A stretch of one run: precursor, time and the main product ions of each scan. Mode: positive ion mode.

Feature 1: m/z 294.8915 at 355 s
strong (>30%): 129.100 294.892
medium (5-30%): 109.099 117.069 130.104 131.085 147.113 164.092 240.171 257.197 266.202 266.703 275.206 289.216 291.884
weak (<5%): 97.101 101.104 114.089 130.084 142.084 215.834 292.218

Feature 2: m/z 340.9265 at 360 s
strong (>30%): 120.079 129.101 132.101 290.219 340.927
medium (5-30%): 95.083 115.086 121.082 126.053 133.103 139.087 171.149 172.153 184.133 195.111 200.147 257.196 290.886 296.193 315.189 335.251 336.256

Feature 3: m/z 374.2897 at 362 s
strong (>30%): 374.290
medium (5-30%): 129.101 368.285 370.288
weak (<5%): 95.084 97.100 109.099 229.154 257.197 294.892 295.226 312.186 324.288 360.273 364.284 368.952 369.278 369.949 370.957

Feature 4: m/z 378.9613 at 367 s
strong (>30%): 129.101 374.961 375.295 376.225 378.960
medium (5-30%): 116.069 174.127 229.154 231.148 257.195 259.145 260.200 263.138 368.956 369.276 372.955 373.288 376.278 376.778 376.944 377.226 377.280

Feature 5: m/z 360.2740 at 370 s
strong (>30%): 360.275
medium (5-30%): 95.084 129.101 257.196 294.893 354.270
weak (<5%): 109.099 116.070 130.105 264.231 282.243 289.219 295.225 346.262 348.930 350.271 350.932 351.263 354.936 355.273 355.936 356.272

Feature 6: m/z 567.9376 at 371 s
strong (>30%): 567.939
medium (5-30%): 129.101
weak (<5%): 229.154 257.196 338.305 339.307 378.962 379.296 385.292 385.794 386.294 441.833 503.891 513.387 558.932 559.432 559.930

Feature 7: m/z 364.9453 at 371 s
strong (>30%): 364.946
medium (5-30%): 95.084 97.098 129.101 257.197 294.891 295.226 351.263 354.265 355.275 355.936 358.940 359.276 359.945 360.273 360.943 361.277 363.272
weak (<5%): 101.107 109.099 353.934 362.272

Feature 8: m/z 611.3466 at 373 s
strong (>30%): 116.069 245.113 499.298 560.933 561.938 562.441 567.941
medium (5-30%): 201.123 229.155 230.113 244.127 342.182 441.766 499.793 561.431 562.941 568.443 568.947 578.931 579.434 579.906 608.430

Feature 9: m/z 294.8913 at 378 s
strong (>30%): 129.101 257.197 290.220
medium (5-30%): 95.083 101.104 105.068 109.099 115.085 130.104 133.101 212.175 220.088 240.170 243.182 258.199 282.241 290.889 294.891

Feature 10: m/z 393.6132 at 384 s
strong (>30%): 129.101 277.155 369.952 370.287 372.947 378.949 379.284 385.291 390.238
medium (5-30%): 116.069 188.143 229.153 245.166 257.198 273.159 304.224 363.946 373.281 383.282 385.793 390.778 391.241

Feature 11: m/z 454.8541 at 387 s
strong (>30%): 142.085 326.243 340.259
medium (5-30%): 100.110 112.085 114.090 185.164 196.133 213.159 225.170 227.175 255.170 327.246 348.779 396.801 397.301 439.327 453.343 454.854
weak (<5%): 220.167 276.709 341.262

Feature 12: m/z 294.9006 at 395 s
strong (>30%): 129.101 257.197
medium (5-30%): 95.084 101.105 123.116 130.085 130.103 147.113 220.087 222.160 240.170 266.203 275.209
weak (<5%): 109.100 121.099

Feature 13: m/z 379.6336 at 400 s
strong (>30%): 129.101 257.196 373.963 374.296 376.779
medium (5-30%): 97.100 120.080 122.095 233.164 249.091 261.160 269.165 294.892 295.227 340.319 367.955 368.287 372.952 374.963 375.293 375.965 377.282

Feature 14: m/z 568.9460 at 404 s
strong (>30%): 116.069 567.423 568.945
medium (5-30%): 129.101 164.095 215.139 229.153 230.113 244.125 245.115 374.963 375.301 378.278 551.931 553.924 558.418 560.428 561.429 561.942 562.441 565.922 566.342

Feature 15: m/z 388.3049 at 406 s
strong (>30%): 129.100 188.143 273.159 277.153 378.286 384.291 385.291
medium (5-30%): 115.084 164.093 245.164 257.196 274.162 310.270 370.287 374.285 375.298 378.955 379.292 382.292 383.295 384.963 386.292

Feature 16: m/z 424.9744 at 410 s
strong (>30%): 164.093 424.973
medium (5-30%): 129.101 367.269 382.950 388.305 409.292 413.297 418.967 419.302 420.971 421.306 421.971 422.300 423.294
weak (<5%): 116.069 279.134 340.902 383.283 410.294 415.300 419.969

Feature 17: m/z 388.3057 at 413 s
strong (>30%): 388.306
medium (5-30%): 129.101 382.302 385.292 385.793
weak (<5%): 95.084 257.197 294.892 295.225 366.336 368.283 374.290 374.951 376.780 376.959 377.283 378.287 378.785 382.967 383.301 384.302 386.294

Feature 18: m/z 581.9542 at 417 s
strong (>30%): 230.113 561.922 562.422 581.954
medium (5-30%): 116.068 129.100 133.084 199.110 213.123 244.127 257.196 303.099 312.288 326.247 344.180 392.282 441.835 442.845 448.847 547.925 548.423 562.923

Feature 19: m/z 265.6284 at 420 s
strong (>30%): 120.080 164.093
medium (5-30%): 95.047 95.084 103.052 129.101 191.084
weak (<5%): 120.042 121.051 165.095

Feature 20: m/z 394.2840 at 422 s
strong (>30%): 370.290 394.285
medium (5-30%): 129.101 164.092 257.197 304.223 312.290 364.285 364.952 370.958 373.952 374.287 379.956 380.290 385.294 385.793 388.281 390.284 390.777 392.285
weak (<5%): 369.951 376.782

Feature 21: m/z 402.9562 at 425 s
strong (>30%): 129.101
medium (5-30%): 95.083 101.105 105.032 109.100 112.075 123.115 130.103 164.094 195.149 205.133 212.175 222.160 257.195 285.192 376.778 378.962 385.292 386.296 390.776 399.288 399.793

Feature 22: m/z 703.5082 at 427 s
strong (>30%): 100.110 326.243 340.258 453.343
medium (5-30%): 185.164 196.133 210.148 213.159 227.175 327.246 341.262 454.346 566.426 567.429
weak (<5%): 142.086 199.180

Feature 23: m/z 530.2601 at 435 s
strong (>30%): 129.101 130.063 147.079 159.092 229.152 294.125 390.655 413.179
medium (5-30%): 120.078 128.069 151.084 164.094 257.196 266.126 270.120 385.294 414.978 427.308 441.307 452.983 512.244 513.260

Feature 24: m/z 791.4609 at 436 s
strong (>30%): 413.182 431.191 512.251 513.253 530.261
medium (5-30%): 130.063 144.065 159.091 245.186 253.098 270.125 284.126 296.122 312.134 326.245 330.143 414.186 415.188 432.196 531.264 643.349 683.341

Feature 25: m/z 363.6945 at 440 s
strong (>30%): 147.079
medium (5-30%): 129.068 129.101 148.082 155.069 195.062 215.108 233.119 250.143 281.097
weak (<5%): 115.083 117.068 151.086 346.178

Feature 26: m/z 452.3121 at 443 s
strong (>30%): 452.313
medium (5-30%): 129.101 151.085 221.094 310.273 312.290 442.311 446.308 446.979 447.315 447.977 448.312 448.978 449.304 449.855 450.362
weak (<5%): 116.069 249.089 257.199 385.294 440.968 449.974

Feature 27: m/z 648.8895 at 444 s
strong (>30%): 300.191 328.187 329.183 427.254
medium (5-30%): 129.101 133.082 147.101 172.097 187.108 211.107 215.139 258.143 298.175 330.183 383.227 405.200 409.293 428.259 442.267 540.335 555.352 563.347

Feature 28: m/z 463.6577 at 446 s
strong (>30%): 129.101 446.311 446.979 448.310 452.985 453.319 459.977 463.659
medium (5-30%): 116.069 132.102 151.086 249.090 441.974 442.309 447.316 447.975 450.981 452.310 456.980 457.655 460.311 461.316

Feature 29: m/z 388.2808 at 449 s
strong (>30%): 129.100 382.282 384.800 388.283
medium (5-30%): 95.084 97.098 116.069 120.079 146.117 149.023 151.085 164.094 274.185 312.290 369.266 370.286 378.297 381.960 383.286 384.274 385.294 386.286

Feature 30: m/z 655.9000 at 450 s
strong (>30%): 225.124 243.132 329.181 342.201 441.270 442.269 655.905
medium (5-30%): 116.069 177.113 187.109 226.128 230.114 314.207 326.243 330.184 343.203 439.329 488.313 554.352 570.356 570.858 646.893

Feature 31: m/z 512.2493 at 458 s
strong (>30%): 116.068 129.100 249.090
medium (5-30%): 114.090 120.079 128.104 130.064 130.104 142.085 151.085 193.099 213.159 245.128 257.198 384.800 385.290 405.199 413.177 446.306 458.331 498.289 509.329

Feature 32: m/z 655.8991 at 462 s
strong (>30%): 187.108 300.192 326.242 328.187 329.183 425.313 441.270 442.269 538.396 554.355
medium (5-30%): 129.101 172.096 213.161 229.118 258.145 312.227 330.187 426.316 443.272 539.398 555.351 655.899

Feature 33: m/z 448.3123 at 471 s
strong (>30%): 448.312
medium (5-30%): 129.101 310.275 312.290 436.306 441.971 442.309 442.979 445.650 445.980 446.310
weak (<5%): 116.068 151.086 193.100 221.096 249.091 326.241 367.239 372.916 443.311 444.977

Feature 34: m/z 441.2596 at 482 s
strong (>30%): 107.047 128.106 156.101 326.244 363.713 439.327 441.260
medium (5-30%): 129.102 148.074 185.165 196.133 200.102 213.158 232.133 250.143 261.160 269.185 327.246 364.211 407.216 430.242 432.346

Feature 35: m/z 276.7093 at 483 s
strong (>30%): 189.078 220.088 248.107
medium (5-30%): 114.090 115.053 117.069 150.128 174.054 185.165 192.094 196.134 203.087 205.099 213.160 220.111 220.169 230.096 235.111 249.110
weak (<5%): 104.047 129.102 144.079

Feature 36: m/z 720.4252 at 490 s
strong (>30%): 164.093 405.201 559.243 720.429
medium (5-30%): 120.080 124.080 128.070 133.085 151.086 156.064 159.091 177.113 221.096 232.133 249.092 406.204 441.296 449.238 509.209 541.234 560.249 718.416

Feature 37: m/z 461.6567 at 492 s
strong (>30%): 457.655 457.990 461.656
medium (5-30%): 221.095 249.089 333.251 389.794 442.308 446.982 447.314 447.650 452.984 453.319 455.654 455.984 456.320 456.656 457.319 458.325 458.659 458.990 459.324

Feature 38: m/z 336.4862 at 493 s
strong (>30%): 100.110 129.101 213.160
medium (5-30%): 107.083 109.100 142.086 156.101 164.094 185.165 193.101 205.102 220.166 221.096 227.176 235.181 249.090 257.197 276.709 283.716 312.228 320.216 326.242

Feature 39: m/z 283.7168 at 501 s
strong (>30%): 100.111 220.088
medium (5-30%): 101.113 114.090 142.085 150.129 157.138 164.093 185.165 192.093 196.131 203.086 205.100 213.161 221.092 235.112
weak (<5%): 193.098 204.091 210.149 227.173 231.080 263.109

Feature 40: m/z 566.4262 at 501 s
strong (>30%): 133.085 210.148 326.244 566.425
medium (5-30%): 102.066 103.073 109.074 114.090 124.079 129.100 142.084 146.092 177.112 185.164 196.133 211.152 213.159 227.176 327.246 340.259 439.327 453.344

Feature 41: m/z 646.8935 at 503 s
strong (>30%): 133.084 243.134 300.192 328.186 342.202 405.202 441.271
medium (5-30%): 124.079 129.100 131.087 144.100 172.097 177.111 211.107 225.122 229.118 314.208 329.185 343.205 442.269 561.352 646.897

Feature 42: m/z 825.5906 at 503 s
strong (>30%): 326.243 439.327
medium (5-30%): 196.133 213.159 327.246 440.330 552.411 553.414 665.495
weak (<5%): 666.499

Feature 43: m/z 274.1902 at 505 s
strong (>30%): 120.079 144.079 150.077 164.095 252.232
medium (5-30%): 105.070 108.001 109.099 117.065 124.963 126.125 133.065 137.095 141.115 145.978 147.133 182.989 235.205 236.214 241.960 253.231 254.242

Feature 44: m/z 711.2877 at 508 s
strong (>30%): 711.290
medium (5-30%): 428.158 614.237
weak (<5%): 133.085 159.092 242.078 285.123 286.128 302.150 324.132 382.152 383.155 388.166 410.148 429.160 510.211 568.231 569.234 570.212 615.241 667.266 690.310

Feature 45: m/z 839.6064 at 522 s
strong (>30%): 326.243 340.259 439.328 453.343
medium (5-30%): 196.132 210.149 213.160 227.175 327.246 341.261 440.331 454.346 552.411 566.426 567.428 679.511
weak (<5%): 133.085 142.084 185.164 199.180 680.511

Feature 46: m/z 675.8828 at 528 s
strong (>30%): 347.088 348.092
medium (5-30%): 349.094 365.099 405.201 461.656 461.991 675.885
weak (<5%): 133.085 366.103

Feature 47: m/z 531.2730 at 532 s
strong (>30%): 102.066 103.074 133.084 153.101 177.112
medium (5-30%): 101.059 109.074 116.081 118.084 119.084 124.079 129.091 131.088 134.088 138.095 146.092 147.101 168.108 182.120 187.780 191.128 221.138

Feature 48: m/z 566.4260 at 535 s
strong (>30%): 133.084 210.148 326.244 340.259 566.427
medium (5-30%): 102.065 109.074 114.090 124.079 131.088 142.085 147.100 177.112 185.165 196.133 211.150 213.160 227.175 327.247 437.195 439.327 453.344

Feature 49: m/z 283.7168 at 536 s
strong (>30%): 220.088
medium (5-30%): 105.030 120.080 135.079 150.129 164.093 192.093 203.085 205.101 221.091 235.112
weak (<5%): 100.109 204.093

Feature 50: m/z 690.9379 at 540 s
strong (>30%): 133.085 177.112 267.169 285.180 343.198 356.254 384.250 497.333
medium (5-30%): 102.066 109.074 124.080 131.087 147.101 153.101 191.127 197.127 201.124 385.250 456.280 610.418 687.871 688.869

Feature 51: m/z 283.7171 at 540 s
strong (>30%): 120.080 164.093
medium (5-30%): 103.053 121.083 165.096 192.093 220.088
weak (<5%): 205.101 221.091

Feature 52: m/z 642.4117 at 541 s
strong (>30%): 133.085 177.112
medium (5-30%): 101.058 102.065 103.073 109.074 117.090 124.079 129.090 131.069 131.087 138.096 146.093 147.101 153.100 160.109 168.107 191.128 197.128 221.137 235.153 384.251

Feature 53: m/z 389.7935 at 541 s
strong (>30%): 114.090 129.101 142.084 149.022 151.086 193.103 196.132 220.170 326.242 327.246
medium (5-30%): 100.110 101.077 105.067 115.093 130.085 143.048 196.108 199.167 205.101 213.163 235.180 376.961

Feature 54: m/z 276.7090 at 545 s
strong (>30%): 220.087
medium (5-30%): 105.032 115.053 120.079 143.049 144.079 164.092 178.076 191.087 192.094 193.101 203.085 203.104 205.098 219.076 221.097 231.080 235.111 249.092
weak (<5%): 121.061 129.102 204.090

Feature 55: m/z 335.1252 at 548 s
strong (>30%): 335.125
medium (5-30%): 105.031 105.069 114.089 122.065 144.079 164.095 194.103 194.123 220.057 222.102 232.084 272.879
weak (<5%): 120.082 129.100 144.051 150.061 159.044 184.983 206.099 212.130 298.074

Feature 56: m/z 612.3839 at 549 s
strong (>30%): 102.066 124.080 131.087 133.084 147.100 177.112 335.124
medium (5-30%): 101.058 103.074 129.091 138.095 153.101 160.109 175.115 182.122 191.127 235.154 239.138 253.156 356.218 370.234 469.301

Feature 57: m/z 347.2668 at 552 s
strong (>30%): 100.110 227.175 340.260
medium (5-30%): 101.113 114.090 128.106 129.100 142.085 156.101 157.137 196.133 198.149 210.147 234.183 279.871 283.198 290.724 291.226 326.243 341.261 344.380 347.272

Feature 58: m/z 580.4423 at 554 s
strong (>30%): 109.074 131.087 133.085
medium (5-30%): 102.065 103.074 116.082 129.090 146.091 147.100 153.101 160.109 175.115 177.112 210.149 211.148 224.164 303.098 326.243 340.259 453.341 577.407 580.442

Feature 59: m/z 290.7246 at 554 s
strong (>30%): 100.110 112.954 120.079 144.080 164.093 172.075 211.150
medium (5-30%): 103.051 132.042 133.044 146.091 146.995 147.117 151.100 167.084 176.902 176.997 189.998 199.180 206.929 218.871 252.172

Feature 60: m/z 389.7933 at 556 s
strong (>30%): 114.090 142.085 196.133 220.167 276.710 326.243 333.251 333.753 389.791
medium (5-30%): 129.101 143.089 149.024 150.128 185.164 213.159 221.171 227.175 255.170 277.212 327.247 334.253 340.259

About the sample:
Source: Xenorhabdus
Acquired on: impact
Preparation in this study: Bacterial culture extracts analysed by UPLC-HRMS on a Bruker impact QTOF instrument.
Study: Xenorhabdus Photorhabdus GoetheUni
